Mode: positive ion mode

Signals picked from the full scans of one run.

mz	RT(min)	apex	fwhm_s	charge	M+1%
113.013	11.68	1.9e1	11	-	-
110.017	11.69	4.5e1	130	-	-
561.258	11.69	1.2e1	4	-	-
102.091	11.69	7.8e0	5	-	-
337.271	11.69	5.3e1	12	-	-
184.983	11.69	3.3e1	13	-	-
115.962	11.69	2.4e1	5	-	-
100.011	11.69	1.6e1	5	-	-
114.967	11.69	9.1e0	6	-	-
182.972	11.71	2.8e1	5	-	-
112.517	11.72	2.1e1	17	-	-
101.006	11.72	7.1e0	8	-	-
101.508	11.73	8.1e0	6	-	-
113.016	11.74	1.9e1	4	-	-
350.156	11.74	9.1e0	4	-	-
579.278	11.75	2.5e1	5	-	-
101.074	11.75	1.4e1	9	-	-
598.310	11.75	1.1e1	3	-	-
128.952	11.76	2.8e1	4	-	-
522.277	11.77	4.4e1	6	-	-
111.978	11.77	1.8e1	4	-	-
117.962	11.77	1.6e1	7	-	-
280.235	11.78	1.4e1	6	-	-
597.304	11.79	3.4e1	7	-	-
113.013	11.79	1.6e1	7	-	-
117.957	11.79	1.0e1	3	-	-
140.997	11.81	2.0e1	2	-	-
182.968	11.82	2.7e1	9	-	-
158.003	11.82	8.5e0	9	-	-
143.959	11.84	3.1e1	7	-	-
243.886	11.84	1.6e1	12	-	-
159.963	11.85	1.1e1	5	-	-
523.280	11.85	1.0e1	5	-	-
792.550	11.85	9.1e0	5	-	-
111.982	11.86	1.5e1	6	-	-
187.977	11.86	9.1e0	5	-	-
496.327	11.86	2.7e1	4	-	-
186.964	11.87	3.9e1	8	-	-
496.339	11.88	2.6e1	6	-	-
128.948	11.88	2.1e1	6	-	-
137.965	11.88	1.4e1	4	-	-
489.258	11.89	2.2e1	4	-	-
112.961	11.89	1.2e1	7	-	-
496.339	11.90	2.6e1	6	-	-
165.987	11.90	1.3e1	6	-	-
792.568	11.90	7.1e0	4	-	-
433.235	11.91	1.8e1	5	-	-
101.509	11.91	8.1e0	6	-	-
184.985	11.91	3.4e1	7	-	-
158.960	11.92	6.3e1	26	-	-
128.952	11.92	2.2e1	4	-	-
178.988	11.92	7.8e0	5	-	-
145.955	11.94	2.0e1	8	-	-
144.973	11.95	1.1e1	4	-	-
528.401	11.96	4.9e1	5	-	-
142.983	11.96	1.4e1	5	-	-
184.979	11.97	3.9e1	4	-	-
616.444	11.97	1.5e1	4	-	-
138.985	11.97	8.4e0	5	-	-
100.956	11.97	7.1e0	6	-	-
140.990	11.97	3.1e1	4	-	-
159.969	11.97	1.0e1	6	-	-
393.300	11.97	9.0e0	4	-	-
467.353	11.98	2.4e1	5	-	-
112.515	11.98	1.8e1	6	-	-
102.087	11.98	8.1e0	3	-	-
433.240	11.99	2.8e1	4	-	-
117.959	11.99	1.3e1	6	-	-
125.967	11.99	1.1e1	5	-	-
433.230	12.00	2.2e1	7	-	-
261.219	12.00	1.0e1	8	-	-
499.387	12.00	7.5e0	5	-	-
445.308	12.01	5.9e1	6	-	-
358.266	12.01	1.9e1	4	-	-
291.252	12.02	3.8e1	7	-	-
468.384	12.02	3.6e1	9	-	-
467.363	12.02	2.5e1	7	-	-
100.010	12.02	1.5e1	10	-	-
140.951	12.02	1.4e1	3	-	-
101.064	12.02	1.1e1	3	-	-
396.332	12.02	5.8e1	11	-	-
352.307	12.02	2.5e1	6	-	-
542.419	12.02	1.2e1	6	-	-
169.975	12.02	7.4e0	4	-	-
410.342	12.03	5.6e1	5	-	-
128.953	12.03	2.4e1	7	-	-
454.367	12.04	4.3e1	8	-	-
402.282	12.04	3.1e1	5	-	-
101.073	12.06	1.1e1	4	-	-
114.012	12.06	7.1e0	4	-	-
358.261	12.07	1.8e1	6	-	-
142.970	12.07	1.0e1	3	-	-
512.413	12.08	1.4e1	3	-	-
124.955	12.08	8.1e0	5	-	-
423.331	12.09	3.7e1	3	-	-
158.006	12.09	1.1e1	5	-	-
159.960	12.09	8.1e0	5	-	-
416.280	12.09	7.1e0	7	-	-
445.306	12.10	4.9e1	3	-	-
184.981	12.10	3.3e1	4	-	-
415.302	12.10	3.0e1	7	-	-
112.955	12.10	7.1e0	9	-	-
336.301	12.11	4.0e1	4	-	-
113.015	12.11	2.6e1	20	-	-
102.092	12.11	1.0e1	9	-	-
141.960	12.12	6.0e1	20	-	-
393.323	12.12	1.7e1	4	-	-
144.984	12.12	9.1e0	5	-	-
277.176	12.13	3.3e1	4	-	-
143.961	12.13	3.9e1	23	-	-
113.963	12.16	5.1e1	7	-	-
154.989	12.16	1.6e1	3	-	-
350.314	12.16	1.5e1	6	-	-
163.992	12.16	8.0e0	8	-	-
349.296	12.17	2.7e1	10	-	-
184.981	12.18	3.3e1	3	-	-
128.950	12.18	2.2e1	5	-	-
145.954	12.18	1.6e1	10	-	-
101.069	12.18	1.2e1	3	-	-
498.358	12.19	2.9e1	5	-	-
350.333	12.19	1.4e1	4	-	-
284.909	12.19	8.1e0	3	-	-
349.291	12.19	2.7e1	5	-	-
542.433	12.19	8.1e0	3	-	-
415.293	12.20	2.0e1	4	-	-
523.344	12.20	1.5e1	4	-	-
532.383	12.20	7.1e0	5	-	-
130.965	12.21	1.3e1	6	-	-
101.067	12.22	1.1e1	7	-	-
424.343	12.22	1.0e1	3	-	-
415.310	12.23	2.2e1	4	-	-
158.002	12.24	1.1e1	6	-	-
158.962	12.25	4.8e1	10	-	-
130.006	12.25	8.1e0	10	-	-
241.885	12.26	2.4e1	8	-	-
185.986	12.26	9.6e0	3	-	-
186.969	12.27	4.2e1	2	-	-
142.993	12.27	1.7e1	4	-	-
113.967	12.29	3.9e1	3	-	-
112.969	12.29	1.4e1	5	-	-
241.881	12.29	1.9e1	5	-	-
144.980	12.29	1.3e1	5	-	-
102.093	12.29	9.1e0	9	-	-
114.014	12.29	8.6e0	12	-	-
143.957	12.30	4.3e1	7	-	-
100.012	12.30	1.3e1	3	-	-
523.339	12.30	1.1e1	3	-	-
110.521	12.30	7.9e0	2	-	-
157.998	12.30	7.9e0	4	-	-
366.366	12.31	2.5e1	4	-	-
115.963	12.32	2.5e1	8	-	-
117.961	12.32	1.3e1	7	-	-
144.974	12.33	1.1e1	7	-	-
130.967	12.37	1.4e1	5	-	-
146.976	12.37	8.9e0	3	-	-
102.507	12.37	7.1e0	4	-	-
142.988	12.38	2.1e1	6	-	-
679.424	12.38	7.1e0	5	-	-
113.964	12.39	4.2e1	15	-	-
335.253	12.41	2.4e1	8	-	-
128.949	12.41	1.7e1	7	-	-
100.013	12.42	1.4e1	4	-	-
688.526	12.43	7.1e0	4	-	-
100.010	12.45	1.9e1	4	-	-
243.889	12.45	1.9e1	5	-	-
112.965	12.45	1.1e1	5	-	-
101.011	12.46	8.1e0	7	-	-
258.905	12.47	1.2e1	6	-	-
242.889	12.47	7.1e0	4	-	-
182.969	12.48	3.1e1	4	-	-
366.361	12.50	2.2e1	3	-	-
154.964	12.50	8.1e0	4	-	-
141.957	12.51	4.7e1	10	-	-
115.962	12.51	2.7e1	11	-	-
140.997	12.51	2.6e1	3	-	-
101.071	12.51	1.6e1	10	-	-
284.914	12.51	8.1e0	3	-	-
112.955	12.51	8.1e0	4	-	-
522.358	12.52	4.5e1	6	-	-
130.962	12.53	1.2e1	5	-	-
125.968	12.53	9.7e0	5	-	-
102.088	12.53	9.3e0	5	-	-
149.025	12.54	1.8e1	4	-	-
143.956	12.56	3.2e1	8	-	-
154.966	12.57	1.7e1	6	-	-
165.989	12.57	1.4e1	6	-	-
178.989	12.57	1.1e1	3	-	-
513.423	12.57	9.1e0	3	-	-
113.016	12.59	2.3e1	5	-	-
137.970	12.59	1.4e1	5	-	-
182.190	12.59	8.1e0	6	-	-
156.986	12.60	8.1e0	3	-	-
113.965	12.62	3.3e1	8	-	-
517.377	12.62	1.1e1	5	-	-
110.520	12.62	8.1e0	6	-	-
512.417	12.62	2.1e1	8	-	-
156.990	12.62	1.3e1	10	-	-
140.955	12.62	9.1e0	3	-	-
179.992	12.62	7.7e0	4	-	-
112.517	12.63	3.4e1	53	-	-
